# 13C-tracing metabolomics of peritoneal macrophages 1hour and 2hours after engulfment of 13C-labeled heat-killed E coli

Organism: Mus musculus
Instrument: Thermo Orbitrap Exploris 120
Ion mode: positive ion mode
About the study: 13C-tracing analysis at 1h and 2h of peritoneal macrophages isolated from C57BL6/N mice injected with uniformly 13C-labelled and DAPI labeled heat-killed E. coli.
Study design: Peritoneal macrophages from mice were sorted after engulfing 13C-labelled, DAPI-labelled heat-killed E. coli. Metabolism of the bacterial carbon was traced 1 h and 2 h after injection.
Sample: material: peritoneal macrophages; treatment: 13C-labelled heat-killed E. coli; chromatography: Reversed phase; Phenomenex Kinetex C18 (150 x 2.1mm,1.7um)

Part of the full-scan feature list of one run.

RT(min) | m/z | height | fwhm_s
3.29 | 427.267 | 4.6e4 | 17
3.29 | 513.387 | 5.3e5 | 2
3.29 | 515.865 | 3.2e5 | 2
3.29 | 518.343 | 5.0e4 | 2
3.29 | 111.075 | 4.2e4 | 2
3.30 | 123.079 | 6.0e5 | 1
3.30 | 175.098 | 1.3e5 | 2
3.30 | 202.109 | 1.2e5 | 3
3.30 | 135.079 | 6.6e4 | 3
3.30 | 214.108 | 4.3e4 | 2
3.30 | 126.066 | 4.3e4 | 2
3.31 | 496.329 | 5.6e4 | 2
3.32 | 491.374 | 4.2e5 | 2
3.32 | 493.852 | 2.5e5 | 2
3.32 | 310.310 | 5.0e4 | 2
3.32 | 435.420 | 5.2e5 | 4
3.32 | 457.402 | 3.9e5 | 7
3.32 | 519.475 | 4.3e4 | 4
3.33 | 175.098 | 1.2e5 | 1
3.33 | 471.839 | 2.3e5 | 2
3.33 | 112.520 | 9.8e4 | 2
3.33 | 469.361 | 2.3e5 | 2
3.33 | 231.135 | 7.4e4 | 7
3.33 | 474.316 | 4.6e4 | 1
3.33 | 214.108 | 4.1e4 | 3
3.34 | 436.423 | 1.8e5 | 4
3.34 | 672.422 | 4.6e4 | 11
3.34 | 528.447 | 1.4e5 | 6
3.34 | 552.536 | 1.3e5 | 8
3.35 | 216.124 | 5.6e4 | 6
3.35 | 129.102 | 4.1e4 | 4
3.35 | 87.092 | 8.0e5 | 1
3.35 | 151.098 | 5.4e5 | 1
3.35 | 194.140 | 2.5e5 | 3
3.35 | 169.145 | 2.1e5 | 4
3.35 | 190.109 | 2.0e5 | 1
3.35 | 180.124 | 1.7e5 | 8
3.35 | 107.061 | 1.6e5 | 3
3.35 | 208.156 | 1.4e5 | 5
3.35 | 137.082 | 1.3e5 | 4
3.35 | 164.118 | 1.1e5 | 5
3.35 | 125.071 | 1.1e5 | 3
3.35 | 193.145 | 9.5e4 | 4
3.35 | 217.120 | 9.4e4 | 8
3.35 | 84.064 | 8.7e4 | 3
3.35 | 195.160 | 8.3e4 | 2
3.35 | 220.156 | 8.0e4 | 15
3.35 | 221.151 | 7.6e4 | 11
3.35 | 449.825 | 7.5e4 | 2
3.35 | 247.167 | 6.9e4 | 4
3.35 | 384.329 | 6.6e4 | 9
3.35 | 154.117 | 6.1e4 | 7
3.35 | 234.171 | 6.1e4 | 10
3.35 | 168.113 | 5.5e4 | 6
3.35 | 207.160 | 4.8e4 | 4
3.35 | 876.662 | 4.7e4 | 2
3.35 | 130.098 | 4.5e4 | 2
3.35 | 130.134 | 4.3e4 | 3
3.35 | 232.156 | 4.3e4 | 3
3.36 | 505.462 | 1.9e5 | 6
3.36 | 550.520 | 9.8e4 | 7
3.36 | 564.197 | 8.5e4 | 6
3.36 | 675.423 | 6.7e4 | 3
3.36 | 557.095 | 6.0e4 | 6
3.36 | 553.539 | 4.9e4 | 16
3.36 | 663.454 | 4.6e4 | 13
3.36 | 114.017 | 4.6e4 | 20
3.36 | 90.977 | 8.6e5 | 28
3.36 | 541.121 | 4.4e5 | 6
3.36 | 522.488 | 3.2e5 | 6
3.36 | 519.139 | 1.4e5 | 5
3.36 | 670.468 | 1.1e5 | 3
3.37 | 133.530 | 4.2e4 | 5
3.37 | 128.118 | 9.2e5 | 1
3.37 | 126.103 | 8.9e5 | 1
3.37 | 87.092 | 8.6e5 | 1
3.37 | 527.444 | 4.1e5 | 6
3.37 | 101.035 | 3.7e5 | 8
3.37 | 138.103 | 3.5e5 | 1
3.37 | 99.092 | 2.7e5 | 3
3.37 | 140.118 | 2.4e5 | 3
3.37 | 150.103 | 2.1e5 | 8
3.37 | 109.076 | 1.7e5 | 1
3.37 | 175.098 | 1.7e5 | 4
3.37 | 98.072 | 1.6e5 | 3
3.37 | 138.066 | 1.5e5 | 8
3.37 | 101.108 | 1.2e5 | 5
3.37 | 219.135 | 8.9e4 | 9
3.37 | 141.066 | 4.2e4 | 2
3.37 | 162.090 | 4.2e4 | 11
3.37 | 125.083 | 4.1e4 | 1
3.38 | 110.071 | 9.8e5 | 2
3.38 | 122.071 | 4.1e5 | 2
3.38 | 140.082 | 4.1e5 | 3
3.38 | 136.087 | 3.3e5 | 2
3.38 | 95.061 | 2.1e5 | 1
3.38 | 685.204 | 1.5e5 | 16
3.38 | 86.079 | 1.4e5 | 3
3.38 | 120.056 | 1.2e5 | 12
3.38 | 76.039 | 8.5e4 | 6
3.38 | 152.082 | 7.8e4 | 6
3.38 | 169.108 | 7.2e4 | 4
3.38 | 832.637 | 6.9e4 | 2
3.38 | 176.106 | 6.8e4 | 9
3.38 | 197.103 | 6.4e4 | 4
3.38 | 100.063 | 5.8e4 | 6
3.38 | 551.523 | 4.2e4 | 5
3.38 | 215.104 | 4.2e4 | 4
3.38 | 160.074 | 8.6e4 | 9
3.38 | 174.090 | 4.6e4 | 16
3.38 | 565.198 | 4.0e4 | 5
3.38 | 112.520 | 1.0e5 | 4
3.38 | 513.428 | 6.6e4 | 50
3.38 | 243.136 | 4.8e4 | 18
3.39 | 494.466 | 6.2e4 | 4
3.39 | 524.453 | 4.5e4 | 4
3.39 | 227.104 | 4.2e4 | 4
3.40 | 510.488 | 3.0e5 | 18
3.40 | 650.440 | 4.5e4 | 10
3.40 | 686.201 | 1.1e5 | 15
3.40 | 117.066 | 5.3e4 | 10
3.40 | 171.160 | 4.8e4 | 6
3.40 | 159.067 | 4.6e4 | 3
3.41 | 684.203 | 2.6e5 | 17
3.42 | 155.129 | 2.7e5 | 3
3.42 | 192.124 | 2.5e5 | 3
3.42 | 179.093 | 2.2e5 | 12
3.42 | 178.109 | 2.0e5 | 2
3.42 | 206.140 | 1.6e5 | 2
3.42 | 202.109 | 1.6e5 | 4
3.42 | 204.124 | 1.5e5 | 8
3.42 | 176.093 | 1.2e5 | 4
3.42 | 196.156 | 1.1e5 | 3
3.42 | 166.134 | 1.0e5 | 2
3.42 | 154.097 | 9.9e4 | 3
3.42 | 216.124 | 9.8e4 | 4
3.42 | 233.151 | 9.5e4 | 2
3.42 | 165.077 | 9.3e4 | 2
3.42 | 166.097 | 9.0e4 | 5
3.42 | 235.167 | 8.1e4 | 6
3.42 | 218.140 | 8.0e4 | 3
3.42 | 181.108 | 7.7e4 | 3
3.42 | 229.120 | 7.4e4 | 8
3.42 | 222.171 | 7.3e4 | 2
3.42 | 195.160 | 6.7e4 | 2
3.42 | 210.171 | 6.7e4 | 9
3.42 | 156.077 | 6.4e4 | 7
3.42 | 385.178 | 5.9e4 | 8
3.42 | 214.109 | 5.8e4 | 4
3.42 | 162.103 | 5.7e4 | 12
3.42 | 193.108 | 5.2e4 | 27
3.42 | 178.134 | 5.1e4 | 10
3.42 | 191.093 | 4.9e4 | 4
3.42 | 208.119 | 4.9e4 | 2
3.42 | 232.156 | 4.9e4 | 6
3.42 | 205.145 | 4.8e4 | 9
3.42 | 174.077 | 4.8e4 | 10
3.42 | 220.119 | 4.5e4 | 10
3.42 | 261.182 | 4.4e4 | 3
3.42 | 206.104 | 4.3e4 | 13
3.42 | 207.160 | 4.2e4 | 6
3.42 | 126.103 | 9.6e5 | 3
3.42 | 153.114 | 8.0e5 | 3
3.42 | 112.087 | 6.8e5 | 3
3.42 | 165.113 | 4.4e5 | 5
3.42 | 179.129 | 2.2e5 | 2
3.42 | 152.118 | 2.0e5 | 2
3.42 | 181.145 | 1.8e5 | 2
3.42 | 114.103 | 1.5e5 | 2
3.42 | 131.082 | 1.4e5 | 3
3.42 | 154.134 | 1.3e5 | 3
3.42 | 170.092 | 8.0e4 | 15
3.42 | 183.160 | 6.7e4 | 14
3.42 | 183.124 | 6.5e4 | 7
3.42 | 687.201 | 4.9e4 | 15
3.42 | 237.182 | 4.3e4 | 1
3.42 | 449.435 | 4.1e4 | 15
3.42 | 128.118 | 9.6e5 | 3
3.42 | 87.092 | 8.6e5 | 2
3.42 | 125.107 | 1.3e5 | 3
3.42 | 119.082 | 6.9e4 | 2
3.42 | 130.098 | 4.3e4 | 2
3.43 | 531.476 | 4.4e4 | 9
3.44 | 98.080 | 4.2e4 | 6
3.44 | 700.557 | 7.8e4 | 2
3.44 | 706.539 | 4.1e4 | 8
3.45 | 437.435 | 1.1e6 | 4
3.45 | 454.462 | 8.8e5 | 4
3.45 | 461.424 | 1.1e5 | 4
3.45 | 441.355 | 7.8e4 | 2
3.45 | 112.520 | 8.2e4 | 2
3.46 | 482.493 | 1.0e5 | 5
3.46 | 124.112 | 4.3e4 | 7
3.46 | 781.188 | 4.1e4 | 1
3.46 | 460.421 | 6.8e5 | 4
3.46 | 516.447 | 1.6e5 | 14
3.46 | 96.068 | 1.1e5 | 3
3.46 | 134.071 | 8.6e4 | 3
3.46 | 121.064 | 7.7e4 | 2
3.46 | 656.531 | 7.7e4 | 2
3.46 | 776.233 | 7.1e4 | 3
3.46 | 609.416 | 4.2e4 | 7
3.46 | 208.119 | 4.1e4 | 4
3.47 | 167.129 | 4.7e5 | 3
3.47 | 99.092 | 4.2e5 | 2
3.47 | 140.118 | 3.0e5 | 2
3.47 | 131.082 | 2.4e5 | 1
3.47 | 101.108 | 1.7e5 | 2
3.47 | 175.098 | 1.6e5 | 2
3.47 | 142.134 | 1.2e5 | 4
3.47 | 70.065 | 1.0e5 | 2
3.47 | 119.082 | 7.8e4 | 2
3.47 | 127.106 | 7.5e4 | 6
3.47 | 108.056 | 6.2e4 | 21
3.47 | 123.092 | 6.1e4 | 18
3.47 | 182.140 | 5.7e4 | 3
3.47 | 144.113 | 5.3e4 | 2
3.47 | 156.150 | 5.2e4 | 2
3.47 | 156.113 | 4.7e4 | 6
3.47 | 171.160 | 4.7e4 | 2
3.47 | 143.082 | 4.6e4 | 4
3.47 | 127.123 | 4.5e4 | 3
3.47 | 130.134 | 4.5e4 | 2
3.47 | 862.252 | 4.6e4 | 25
3.47 | 771.070 | 4.4e4 | 16
3.48 | 515.444 | 4.0e5 | 22
3.48 | 612.505 | 6.5e4 | 2
3.48 | 493.462 | 1.4e5 | 8
3.48 | 796.077 | 4.4e4 | 2
3.49 | 124.051 | 5.3e4 | 3
3.49 | 112.520 | 9.1e4 | 3
3.50 | 568.479 | 5.3e4 | 2
3.51 | 764.523 | 1.2e5 | 14
3.51 | 398.842 | 4.7e4 | 12
3.51 | 763.601 | 4.1e4 | 10
3.53 | 175.098 | 1.4e5 | 2
3.53 | 495.478 | 4.4e4 | 7
3.53 | 524.453 | 4.4e4 | 1
3.53 | 796.077 | 4.0e4 | 1
3.53 | 553.390 | 5.0e5 | 8
3.53 | 531.408 | 2.5e5 | 5
3.53 | 765.526 | 5.3e4 | 19
3.54 | 87.092 | 1.1e6 | 2
3.54 | 128.118 | 1.0e6 | 2
3.54 | 126.103 | 1.0e6 | 2
3.54 | 97.076 | 1.0e6 | 3
3.54 | 112.087 | 7.8e5 | 2
3.54 | 111.092 | 7.2e5 | 2
3.54 | 101.071 | 6.5e5 | 3
3.54 | 138.103 | 3.8e5 | 2
3.54 | 99.092 | 3.2e5 | 2
3.54 | 140.118 | 2.6e5 | 2
3.54 | 113.108 | 2.4e5 | 2
3.54 | 125.107 | 1.8e5 | 2
3.54 | 114.103 | 1.7e5 | 2
3.54 | 70.065 | 1.3e5 | 1
3.54 | 115.087 | 1.2e5 | 2
3.54 | 101.108 | 1.1e5 | 2
3.54 | 103.087 | 1.0e5 | 2
3.54 | 139.098 | 9.7e4 | 3
3.54 | 139.123 | 5.4e4 | 2
3.54 | 127.123 | 4.7e4 | 1
3.54 | 156.150 | 4.4e4 | 2
3.54 | 576.466 | 5.6e4 | 4
3.54 | 407.848 | 5.0e4 | 15
3.54 | 129.102 | 4.2e4 | 8
3.55 | 112.520 | 8.8e4 | 3
3.55 | 161.082 | 3.7e5 | 3
3.55 | 175.098 | 2.3e5 | 1
3.55 | 173.082 | 7.9e4 | 1
3.55 | 147.067 | 6.3e4 | 13
3.55 | 214.109 | 5.0e4 | 5
3.55 | 168.113 | 4.5e4 | 15
3.55 | 174.077 | 4.4e4 | 4
3.56 | 163.098 | 5.9e5 | 4
3.56 | 123.079 | 5.2e5 | 1
3.56 | 177.113 | 2.1e5 | 2
3.56 | 125.090 | 1.7e5 | 3
3.56 | 167.093 | 1.2e5 | 18
3.56 | 188.093 | 1.0e5 | 4
3.56 | 191.129 | 8.0e4 | 3
3.56 | 189.113 | 7.7e4 | 4
3.56 | 216.125 | 6.4e4 | 9
3.56 | 209.103 | 5.5e4 | 13
3.56 | 245.151 | 5.5e4 | 5
3.56 | 249.182 | 4.8e4 | 6
3.56 | 230.140 | 4.5e4 | 36
3.56 | 208.119 | 4.2e4 | 2
3.56 | 220.119 | 4.1e4 | 10
3.56 | 237.182 | 4.0e4 | 1
3.56 | 90.977 | 8.9e5 | 6
3.56 | 769.053 | 5.0e4 | 21
3.59 | 100.063 | 4.6e4 | 2
3.59 | 391.284 | 4.3e4 | 2
3.60 | 179.129 | 1.9e5 | 3
3.60 | 175.098 | 1.9e5 | 2
3.60 | 181.145 | 1.3e5 | 3
3.60 | 200.093 | 1.1e5 | 2
3.60 | 148.087 | 1.1e5 | 3
3.60 | 423.252 | 6.0e4 | 3
3.60 | 249.182 | 5.6e4 | 2
3.60 | 173.082 | 5.5e4 | 6
3.60 | 169.108 | 5.0e4 | 8
3.60 | 180.150 | 4.3e4 | 2
3.60 | 110.522 | 4.3e4 | 4
3.60 | 87.092 | 9.1e5 | 2
3.60 | 122.071 | 5.8e5 | 3
3.60 | 123.079 | 5.1e5 | 4
3.60 | 140.082 | 4.4e5 | 3
3.60 | 136.087 | 4.3e5 | 2
3.60 | 138.103 | 3.8e5 | 3
3.60 | 149.082 | 3.5e5 | 3
3.60 | 99.092 | 3.3e5 | 2
3.60 | 140.118 | 3.0e5 | 2
3.60 | 114.103 | 1.8e5 | 2
3.60 | 125.090 | 1.8e5 | 6
3.60 | 125.107 | 1.7e5 | 2
3.60 | 142.098 | 1.6e5 | 2
3.60 | 137.082 | 1.4e5 | 7
3.60 | 814.574 | 8.3e4 | 3
3.60 | 177.077 | 7.7e4 | 2
3.60 | 471.417 | 7.4e4 | 17
3.60 | 135.079 | 7.3e4 | 5
3.60 | 147.067 | 6.5e4 | 3
3.60 | 830.568 | 5.4e4 | 4
3.60 | 141.066 | 5.1e4 | 7
3.60 | 156.150 | 5.0e4 | 2
3.60 | 817.592 | 4.8e4 | 6
3.60 | 183.124 | 4.7e4 | 2
3.60 | 130.134 | 4.7e4 | 5
3.60 | 183.160 | 4.7e4 | 2
3.60 | 178.134 | 4.6e4 | 3
3.60 | 841.593 | 4.5e4 | 4
3.60 | 130.098 | 4.5e4 | 6
3.60 | 466.462 | 4.5e4 | 4
3.60 | 143.082 | 4.5e4 | 2
3.60 | 197.103 | 4.5e4 | 5
3.60 | 139.123 | 4.4e4 | 7
3.60 | 144.113 | 4.4e4 | 2
3.60 | 218.104 | 4.3e4 | 5
3.60 | 210.171 | 4.2e4 | 7
3.60 | 531.475 | 4.1e4 | 9
3.60 | 156.113 | 4.0e4 | 6
3.60 | 301.075 | 7.9e4 | 8
3.60 | 755.540 | 4.2e4 | 7
3.61 | 112.520 | 7.8e4 | 6
3.61 | 111.075 | 5.0e4 | 13
3.62 | 557.491 | 1.1e5 | 24
3.62 | 430.381 | 6.8e4 | 5
3.62 | 115.050 | 1.8e5 | 2
3.63 | 429.373 | 8.4e4 | 5
3.63 | 689.497 | 4.6e4 | 3
3.63 | 781.053 | 4.0e4 | 4
3.65 | 220.156 | 6.6e4 | 5
3.65 | 222.171 | 4.4e4 | 3
3.65 | 796.076 | 4.0e4 | 3
3.65 | 707.500 | 4.9e4 | 4
3.66 | 107.061 | 1.9e5 | 4
3.66 | 82.048 | 7.9e4 | 8
3.66 | 114.075 | 7.2e4 | 8
3.66 | 123.092 | 6.2e4 | 3
3.66 | 100.059 | 4.9e4 | 2
3.66 | 147.067 | 4.6e4 | 2
3.66 | 483.365 | 4.0e4 | 2
3.66 | 585.486 | 4.0e4 | 3
3.66 | 727.466 | 7.8e4 | 5
3.67 | 391.284 | 7.7e5 | 2
3.67 | 565.055 | 5.7e4 | 2
3.67 | 454.293 | 5.4e4 | 1
3.67 | 149.023 | 4.7e4 | 1
3.69 | 706.496 | 1.0e5 | 8
3.69 | 564.721 | 5.5e4 | 1
3.69 | 689.497 | 5.1e4 | 2
3.69 | 388.342 | 1.8e5 | 2
3.69 | 75.609 | 9.3e4 | 4
3.69 | 452.823 | 7.8e4 | 2
3.69 | 164.043 | 6.7e4 | 5
3.69 | 461.285 | 6.5e4 | 1
3.69 | 73.718 | 6.3e4 | 4
3.69 | 802.573 | 4.5e4 | 7
3.70 | 763.607 | 6.3e5 | 2
3.70 | 326.877 | 4.0e5 | 4
3.70 | 473.318 | 2.0e5 | 2
3.70 | 434.324 | 1.5e5 | 2
3.70 | 518.376 | 1.3e5 | 2
3.70 | 530.839 | 1.1e5 | 3
3.70 | 76.160 | 1.0e5 | 5
3.70 | 78.724 | 9.6e4 | 3
3.70 | 819.515 | 8.4e4 | 2
3.70 | 490.345 | 6.5e4 | 2
3.70 | 524.826 | 6.1e4 | 2
3.70 | 916.527 | 5.2e4 | 2
3.70 | 551.411 | 5.1e4 | 7
3.70 | 731.492 | 6.8e5 | 4
3.70 | 736.544 | 2.3e5 | 2
3.70 | 184.889 | 2.3e5 | 4
3.70 | 129.066 | 2.0e5 | 2
3.70 | 495.300 | 1.7e5 | 2
3.70 | 229.137 | 1.7e5 | 35
3.70 | 409.272 | 1.6e5 | 2
